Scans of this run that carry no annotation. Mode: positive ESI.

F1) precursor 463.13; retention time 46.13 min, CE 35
{"peaks": [[176.89, 50], [191.07, 134], [192.43, 87], [193.10, 849], [194.03, 691], [195.13, 464], [207.08, 486], [208.12, 492], [209.14, 364], [209.97, 111], [211.08, 110], [226.04, 115], [226.99, 58], [280.22, 44], [310.13, 49], [359.31, 41], [365.17, 73], [371.05, 210], [381.11, 62], [399.10, 180], [415.99, 41], [417.15, 159], [419.31, 49], [427.21, 87], [428.72, 56], [444.94, 1000], [445.98, 62], [447.79, 48]]}

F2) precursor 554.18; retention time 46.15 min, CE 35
{"peaks": [[223.08, 13], [355.09, 18], [370.98, 1000], [508.04, 14], [518.81, 152], [534.98, 23], [535.81, 119], [536.63, 107]]}

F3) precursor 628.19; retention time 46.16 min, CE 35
{"peaks": [[191.16, 67], [207.07, 160], [223.12, 456], [240.24, 27], [240.91, 45], [267.09, 64], [281.00, 26], [296.96, 48], [355.16, 523], [370.92, 1000], [374.91, 34], [388.25, 37], [413.24, 40], [429.04, 71], [444.84, 349], [453.52, 24], [498.51, 27], [519.02, 33], [547.05, 29], [564.12, 38], [565.21, 25], [592.07, 186], [592.80, 354], [594.27, 30], [609.02, 143], [609.90, 183], [610.64, 74], [627.88, 67]]}

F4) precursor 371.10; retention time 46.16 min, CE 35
{"peaks": [[355.03, 1000]]}

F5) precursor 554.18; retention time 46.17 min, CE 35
{"peaks": [[199.22, 52], [257.58, 65], [288.16, 48], [301.85, 49], [308.08, 80], [344.76, 81], [370.92, 376], [372.07, 1000], [396.92, 49], [428.05, 55], [445.56, 105], [446.62, 106], [454.57, 65], [463.19, 54], [473.56, 62], [487.44, 76], [491.18, 192], [492.27, 110], [495.27, 58], [506.02, 82], [509.03, 324], [510.26, 67], [519.10, 185], [519.86, 465], [536.27, 347], [536.97, 946], [537.62, 303], [545.93, 46]]}

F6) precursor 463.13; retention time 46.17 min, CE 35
{"peaks": [[191.13, 91], [192.23, 231], [193.11, 1000], [194.12, 904], [195.13, 585], [207.13, 612], [208.06, 734], [209.10, 619], [210.04, 151], [211.04, 108], [224.95, 163], [226.02, 107], [227.06, 104], [249.28, 55], [371.08, 176], [381.20, 85], [399.07, 71], [405.60, 65], [409.39, 60], [416.46, 123], [417.38, 73], [421.44, 159], [422.19, 80], [427.37, 80], [444.76, 924], [445.56, 340], [447.29, 59], [448.05, 51]]}

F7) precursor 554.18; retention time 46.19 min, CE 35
{"peaks": [[223.04, 17], [355.10, 28], [371.00, 1000], [518.92, 135], [534.51, 17], [535.25, 29], [536.29, 226]]}

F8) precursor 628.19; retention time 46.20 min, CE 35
{"peaks": [[191.00, 37], [207.14, 154], [209.17, 36], [223.09, 339], [225.00, 29], [240.49, 46], [267.04, 71], [281.24, 30], [355.15, 439], [370.98, 1000], [374.48, 24], [375.23, 24], [376.36, 20], [388.34, 23], [428.52, 38], [429.25, 66], [444.15, 35], [444.97, 352], [453.41, 18], [563.89, 22], [565.15, 30], [582.41, 54], [583.30, 21], [592.51, 390], [593.19, 34], [608.33, 18], [609.47, 236], [610.40, 93]]}

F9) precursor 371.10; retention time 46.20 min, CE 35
{"peaks": [[355.05, 1000]]}

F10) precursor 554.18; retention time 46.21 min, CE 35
{"peaks": [[185.10, 89], [239.11, 77], [255.15, 63], [303.30, 89], [309.92, 115], [327.35, 78], [329.12, 93], [370.91, 335], [372.04, 1000], [377.22, 60], [393.63, 53], [422.45, 69], [423.23, 74], [425.06, 59], [433.51, 75], [463.89, 62], [470.63, 83], [477.67, 56], [491.35, 215], [499.07, 58], [508.16, 111], [509.04, 272], [518.81, 173], [519.79, 568], [526.32, 92], [527.39, 61], [536.62, 846], [537.44, 792]]}

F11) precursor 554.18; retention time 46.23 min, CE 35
{"peaks": [[223.27, 13], [314.65, 11], [355.14, 23], [370.97, 1000], [507.69, 11], [509.15, 12], [518.36, 22], [518.99, 134], [534.57, 13], [535.50, 106], [536.39, 146]]}

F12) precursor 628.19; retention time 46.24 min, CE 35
{"peaks": [[191.05, 64], [207.16, 220], [223.17, 317], [225.13, 30], [267.15, 102], [280.97, 29], [297.08, 39], [355.21, 494], [370.95, 1000], [375.24, 33], [429.02, 82], [443.43, 17], [444.36, 61], [445.00, 326], [463.07, 16], [518.78, 15], [546.39, 20], [564.15, 17], [564.89, 16], [582.07, 46], [583.59, 19], [587.01, 17], [592.10, 136], [592.78, 361], [608.62, 20], [609.52, 207], [610.47, 143], [619.46, 15]]}

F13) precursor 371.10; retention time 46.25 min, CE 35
{"peaks": [[355.09, 1000]]}

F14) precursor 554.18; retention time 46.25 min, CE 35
{"peaks": [[225.25, 43], [273.12, 41], [311.99, 50], [327.41, 82], [356.21, 52], [370.33, 89], [371.07, 590], [371.98, 1000], [407.52, 65], [409.54, 37], [414.18, 55], [416.67, 60], [419.22, 54], [491.01, 122], [492.19, 128], [495.40, 70], [504.01, 43], [505.23, 91], [509.19, 255], [510.25, 47], [513.96, 108], [517.29, 165], [519.80, 674], [523.32, 82], [535.86, 274], [536.59, 323], [537.24, 799], [537.86, 228]]}

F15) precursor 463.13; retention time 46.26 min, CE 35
{"peaks": [[173.32, 43], [191.29, 94], [192.19, 184], [193.10, 983], [194.06, 923], [195.10, 436], [207.05, 747], [208.09, 791], [209.09, 581], [210.14, 197], [211.08, 123], [223.15, 88], [225.08, 66], [226.06, 74], [227.01, 140], [252.54, 44], [296.93, 78], [363.40, 69], [370.83, 96], [371.45, 53], [399.02, 191], [400.45, 52], [417.15, 89], [419.19, 41], [421.90, 40], [443.77, 54], [444.87, 1000], [445.87, 53]]}

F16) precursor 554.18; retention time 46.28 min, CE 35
{"peaks": [[223.03, 15], [355.11, 27], [371.00, 1000], [518.89, 133], [534.61, 21], [535.22, 18], [536.16, 187]]}

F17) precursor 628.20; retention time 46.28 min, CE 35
{"peaks": [[191.15, 47], [207.10, 127], [209.17, 18], [223.12, 311], [239.74, 33], [240.58, 23], [267.24, 95], [355.18, 374], [371.05, 1000], [374.17, 18], [375.29, 39], [388.44, 24], [390.16, 22], [415.38, 20], [428.97, 69], [444.94, 288], [453.73, 20], [563.41, 18], [565.24, 20], [576.35, 21], [582.16, 30], [583.48, 20], [586.75, 18], [592.43, 315], [593.11, 94], [609.42, 165], [610.20, 203], [611.13, 49]]}

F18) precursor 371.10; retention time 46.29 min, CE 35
{"peaks": [[355.10, 1000]]}

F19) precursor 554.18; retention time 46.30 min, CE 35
{"peaks": [[199.44, 42], [223.29, 55], [247.38, 49], [281.04, 42], [311.02, 94], [331.26, 60], [356.37, 50], [359.36, 44], [366.18, 40], [370.86, 718], [371.99, 1000], [397.42, 55], [409.41, 47], [491.12, 55], [491.95, 49], [497.45, 67], [499.31, 75], [509.15, 117], [510.26, 91], [511.34, 43], [513.65, 60], [519.50, 263], [520.13, 393], [523.11, 40], [535.34, 185], [536.40, 343], [537.40, 999], [545.55, 51]]}

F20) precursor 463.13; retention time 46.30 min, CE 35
{"peaks": [[178.10, 70], [191.05, 169], [192.07, 178], [193.11, 912], [194.06, 890], [195.04, 562], [197.03, 69], [207.17, 695], [208.15, 835], [209.09, 453], [210.06, 211], [211.15, 159], [212.07, 79], [213.18, 70], [225.03, 151], [225.92, 145], [227.04, 98], [248.83, 77], [323.36, 70], [370.95, 258], [385.33, 68], [399.08, 201], [418.36, 97], [428.69, 68], [429.29, 66], [438.23, 84], [444.48, 247], [445.10, 1000]]}

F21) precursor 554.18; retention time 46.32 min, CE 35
{"peaks": [[223.10, 12], [355.09, 19], [370.92, 1000], [518.36, 42], [518.96, 89], [534.57, 16], [535.20, 33], [536.16, 205]]}

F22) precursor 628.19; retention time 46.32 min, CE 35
{"peaks": [[191.07, 63], [207.14, 184], [223.09, 325], [225.12, 36], [240.40, 41], [267.13, 63], [281.09, 27], [284.95, 18], [297.10, 45], [341.04, 18], [343.30, 20], [355.13, 509], [371.03, 1000], [374.42, 29], [375.25, 24], [388.68, 26], [418.03, 21], [429.14, 105], [444.97, 439], [546.35, 29], [564.51, 26], [576.47, 40], [582.04, 33], [586.77, 26], [591.91, 91], [592.73, 349], [609.55, 181], [610.40, 173]]}

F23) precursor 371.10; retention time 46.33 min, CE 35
{"peaks": [[355.06, 1000]]}

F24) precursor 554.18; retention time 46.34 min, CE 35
{"peaks": [[179.18, 35], [189.59, 34], [211.32, 41], [282.01, 37], [288.16, 43], [297.13, 42], [311.33, 247], [312.58, 47], [327.00, 73], [371.39, 555], [372.13, 716], [395.16, 42], [403.66, 37], [407.41, 37], [432.50, 41], [473.07, 80], [475.61, 89], [483.65, 38], [490.98, 73], [491.69, 47], [492.40, 60], [495.70, 70], [509.14, 332], [513.64, 47], [517.42, 75], [519.78, 385], [536.32, 205], [537.28, 1000]]}

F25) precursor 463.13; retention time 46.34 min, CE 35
{"peaks": [[176.97, 62], [191.14, 186], [192.09, 72], [193.07, 1000], [194.04, 942], [195.11, 653], [207.09, 405], [208.13, 598], [209.18, 448], [209.95, 84], [211.07, 132], [225.30, 79], [226.14, 107], [235.28, 52], [236.33, 41], [251.17, 46], [308.20, 54], [343.37, 37], [365.38, 65], [370.94, 81], [398.85, 71], [400.42, 46], [417.19, 58], [420.25, 56], [427.36, 53], [429.18, 83], [431.98, 59], [444.94, 788]]}

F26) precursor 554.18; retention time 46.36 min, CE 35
{"peaks": [[355.10, 25], [371.03, 1000], [518.06, 18], [518.86, 133], [535.11, 53], [536.21, 185]]}

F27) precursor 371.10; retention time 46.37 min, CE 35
{"peaks": [[355.08, 1000]]}

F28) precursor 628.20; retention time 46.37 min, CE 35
{"peaks": [[191.01, 45], [207.06, 197], [208.89, 32], [223.13, 282], [224.99, 20], [240.29, 38], [267.14, 62], [281.23, 21], [296.99, 30], [340.94, 24], [355.09, 505], [370.93, 1000], [374.37, 16], [375.31, 72], [388.75, 20], [393.06, 22], [428.98, 63], [444.99, 406], [447.14, 16], [564.53, 25], [581.80, 30], [586.89, 51], [592.13, 136], [592.81, 269], [593.68, 16], [605.59, 15], [609.24, 116], [610.11, 209]]}

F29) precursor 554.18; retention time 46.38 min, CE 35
{"peaks": [[199.26, 118], [231.28, 47], [298.34, 68], [311.45, 198], [356.35, 74], [370.99, 653], [372.00, 1000], [392.93, 51], [408.89, 60], [425.07, 87], [451.98, 142], [463.30, 46], [473.70, 66], [474.86, 99], [481.21, 66], [491.29, 155], [492.49, 93], [495.69, 53], [509.27, 300], [510.13, 127], [517.19, 128], [518.25, 139], [519.22, 198], [520.00, 437], [535.76, 213], [536.83, 934], [537.57, 717], [539.45, 48]]}

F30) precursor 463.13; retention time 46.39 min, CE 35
{"peaks": [[149.16, 35], [177.08, 35], [191.06, 78], [191.92, 67], [193.08, 572], [194.12, 665], [195.06, 466], [207.07, 602], [208.07, 580], [209.05, 308], [211.10, 133], [223.00, 74], [225.10, 36], [226.02, 49], [227.11, 40], [237.50, 38], [249.15, 42], [281.14, 37], [318.39, 39], [337.26, 31], [370.95, 117], [381.08, 47], [383.40, 31], [399.21, 60], [422.14, 38], [442.80, 30], [444.88, 1000], [446.38, 32]]}

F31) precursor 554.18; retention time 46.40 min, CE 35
{"peaks": [[223.14, 16], [355.08, 21], [370.94, 1000], [518.79, 113], [535.11, 44], [535.76, 61], [536.38, 152]]}

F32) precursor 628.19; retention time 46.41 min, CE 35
{"peaks": [[207.14, 172], [209.11, 20], [223.07, 299], [224.96, 17], [240.03, 19], [240.71, 21], [267.10, 51], [285.04, 16], [296.92, 48], [314.64, 16], [355.04, 497], [371.05, 1000], [375.36, 37], [388.97, 29], [393.23, 27], [428.92, 74], [444.93, 384], [546.29, 26], [547.31, 43], [564.08, 52], [565.33, 53], [576.52, 19], [581.94, 21], [583.48, 37], [592.59, 519], [607.58, 16], [609.35, 222], [610.20, 125]]}

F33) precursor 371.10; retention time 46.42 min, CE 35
{"peaks": [[355.09, 1000]]}

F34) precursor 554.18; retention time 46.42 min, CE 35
{"peaks": [[161.28, 49], [179.01, 67], [199.36, 239], [244.16, 40], [247.27, 44], [311.39, 582], [356.04, 79], [359.68, 54], [371.18, 481], [372.00, 1000], [398.39, 66], [423.72, 65], [437.38, 90], [446.86, 100], [472.42, 94], [474.44, 126], [487.17, 95], [491.17, 301], [508.74, 91], [509.50, 121], [511.61, 64], [513.86, 126], [518.59, 86], [519.75, 438], [536.58, 419], [537.19, 598], [538.01, 115], [554.13, 56]]}

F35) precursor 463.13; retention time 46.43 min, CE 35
{"peaks": [[191.10, 150], [192.06, 76], [193.12, 1000], [194.10, 667], [195.04, 366], [207.13, 504], [208.11, 755], [209.11, 461], [210.07, 85], [211.11, 160], [211.98, 41], [224.97, 109], [297.18, 43], [340.35, 50], [371.03, 73], [380.98, 84], [399.31, 72], [400.09, 39], [417.41, 37], [418.09, 65], [422.03, 39], [426.61, 36], [427.34, 38], [435.24, 39], [444.07, 54], [444.68, 386], [445.44, 345], [447.80, 61]]}

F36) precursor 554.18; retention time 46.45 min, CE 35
{"peaks": [[223.03, 17], [355.07, 15], [371.05, 1000], [491.04, 11], [518.79, 147], [535.11, 49], [536.32, 192]]}

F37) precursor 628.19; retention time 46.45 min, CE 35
{"peaks": [[191.10, 74], [207.13, 125], [223.14, 294], [225.09, 25], [240.23, 21], [241.01, 31], [267.15, 85], [281.17, 80], [284.96, 36], [297.12, 24], [341.13, 42], [355.16, 389], [370.90, 1000], [374.91, 54], [388.17, 24], [388.88, 32], [429.18, 55], [444.41, 77], [445.02, 308], [516.82, 32], [529.30, 21], [564.66, 39], [582.17, 37], [591.54, 48], [592.65, 412], [608.69, 21], [609.71, 206], [610.48, 84]]}

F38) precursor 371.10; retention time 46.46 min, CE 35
{"peaks": [[355.11, 1000]]}

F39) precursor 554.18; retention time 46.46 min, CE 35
{"peaks": [[199.08, 117], [223.53, 92], [311.47, 492], [312.50, 81], [356.09, 148], [371.10, 230], [372.07, 969], [413.60, 66], [439.59, 79], [445.44, 64], [451.41, 56], [453.25, 56], [459.09, 55], [465.38, 78], [472.61, 133], [491.24, 181], [492.51, 153], [509.21, 163], [515.29, 68], [517.45, 67], [518.36, 125], [520.00, 415], [523.20, 79], [526.54, 68], [536.97, 1000], [537.69, 352], [538.34, 53], [538.97, 85]]}

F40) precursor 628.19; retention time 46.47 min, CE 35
{"peaks": [[190.93, 70], [207.20, 140], [223.12, 239], [223.98, 137], [267.21, 45], [281.31, 65], [345.40, 66], [355.12, 344], [356.18, 330], [371.03, 506], [372.00, 1000], [375.13, 120], [429.99, 86], [432.11, 44], [444.80, 120], [446.04, 485], [565.02, 125], [565.92, 119], [577.49, 109], [583.11, 87], [583.92, 78], [587.47, 46], [592.71, 112], [593.42, 444], [594.05, 245], [607.69, 47], [610.38, 148], [611.23, 395]]}

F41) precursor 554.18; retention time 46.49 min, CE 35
{"peaks": [[223.17, 11], [355.20, 22], [370.97, 1000], [518.81, 149], [534.18, 15], [535.67, 142], [536.50, 86]]}

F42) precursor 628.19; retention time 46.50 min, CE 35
{"peaks": [[191.00, 24], [207.08, 172], [223.06, 282], [238.47, 17], [240.55, 26], [266.99, 56], [281.08, 27], [284.89, 20], [297.12, 44], [321.30, 16], [341.17, 38], [355.17, 446], [370.97, 1000], [374.35, 27], [375.22, 27], [388.13, 40], [389.05, 18], [399.62, 17], [429.15, 75], [445.00, 404], [547.29, 18], [564.52, 18], [576.52, 22], [581.97, 27], [592.16, 115], [592.81, 305], [609.45, 189], [610.31, 188]]}

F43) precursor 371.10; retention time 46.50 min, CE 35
{"peaks": [[355.04, 1000]]}

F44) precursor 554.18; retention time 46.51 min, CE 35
{"peaks": [[199.13, 132], [249.04, 36], [297.08, 54], [300.06, 62], [311.42, 431], [325.23, 45], [349.66, 51], [352.99, 37], [355.15, 41], [370.94, 409], [371.95, 1000], [446.09, 51], [473.33, 42], [491.10, 111], [492.31, 83], [502.16, 60], [509.14, 194], [510.06, 103], [511.49, 42], [513.97, 73], [519.25, 224], [520.01, 384], [523.16, 48], [526.37, 35], [527.40, 36], [536.96, 968], [537.90, 222], [545.75, 75]]}

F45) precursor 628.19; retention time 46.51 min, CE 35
{"peaks": [[207.17, 152], [208.51, 84], [223.06, 320], [224.03, 286], [266.81, 71], [355.32, 245], [356.20, 329], [370.91, 478], [372.04, 1000], [391.30, 84], [428.71, 56], [430.09, 111], [444.93, 116], [446.02, 231], [544.39, 56], [547.00, 104], [564.74, 110], [565.99, 71], [577.49, 57], [579.41, 47], [583.04, 58], [584.45, 55], [585.51, 47], [592.69, 257], [593.67, 904], [609.27, 99], [610.75, 410], [611.53, 128]]}

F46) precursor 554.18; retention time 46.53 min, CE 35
{"peaks": [[223.17, 13], [355.21, 20], [370.97, 1000], [518.14, 21], [518.85, 131], [534.37, 15], [535.03, 23], [535.64, 68], [536.35, 155]]}

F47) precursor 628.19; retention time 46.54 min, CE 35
{"peaks": [[191.10, 35], [207.06, 204], [223.06, 315], [240.82, 34], [267.14, 125], [281.03, 58], [297.02, 68], [314.66, 14], [341.21, 33], [355.14, 397], [370.91, 1000], [374.68, 22], [375.44, 22], [381.62, 14], [388.44, 24], [390.10, 13], [428.82, 34], [444.97, 400], [515.13, 18], [547.49, 35], [565.00, 56], [576.36, 26], [582.11, 53], [591.60, 39], [592.71, 307], [608.78, 75], [610.15, 299], [611.12, 13]]}

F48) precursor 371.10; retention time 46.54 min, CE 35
{"peaks": [[355.11, 1000]]}

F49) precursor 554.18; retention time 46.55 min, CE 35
{"peaks": [[199.10, 70], [281.91, 40], [297.88, 83], [311.47, 151], [314.56, 55], [327.25, 48], [328.34, 44], [341.42, 41], [356.02, 83], [370.91, 327], [371.99, 1000], [379.16, 58], [404.43, 40], [446.12, 40], [472.65, 90], [473.54, 202], [491.07, 74], [492.00, 151], [494.12, 53], [504.18, 43], [509.11, 193], [510.30, 59], [518.51, 98], [519.20, 266], [520.01, 302], [536.45, 472], [537.28, 685], [546.23, 66]]}

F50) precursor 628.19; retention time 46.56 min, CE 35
{"peaks": [[189.31, 66], [191.19, 60], [207.15, 116], [208.15, 154], [223.14, 252], [224.16, 272], [241.63, 59], [268.21, 54], [281.84, 105], [355.10, 412], [356.18, 427], [370.91, 878], [371.98, 1000], [373.26, 56], [389.00, 75], [393.26, 57], [445.15, 157], [446.10, 337], [476.02, 59], [516.79, 62], [529.75, 64], [547.13, 102], [565.36, 196], [579.14, 64], [582.94, 176], [593.53, 584], [610.26, 431], [611.30, 459]]}

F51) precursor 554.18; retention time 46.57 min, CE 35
{"peaks": [[223.10, 13], [355.04, 18], [370.97, 1000], [491.22, 12], [508.05, 10], [518.85, 141], [534.47, 15], [536.18, 237]]}

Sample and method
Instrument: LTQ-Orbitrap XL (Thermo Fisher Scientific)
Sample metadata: blank or medium control
Study: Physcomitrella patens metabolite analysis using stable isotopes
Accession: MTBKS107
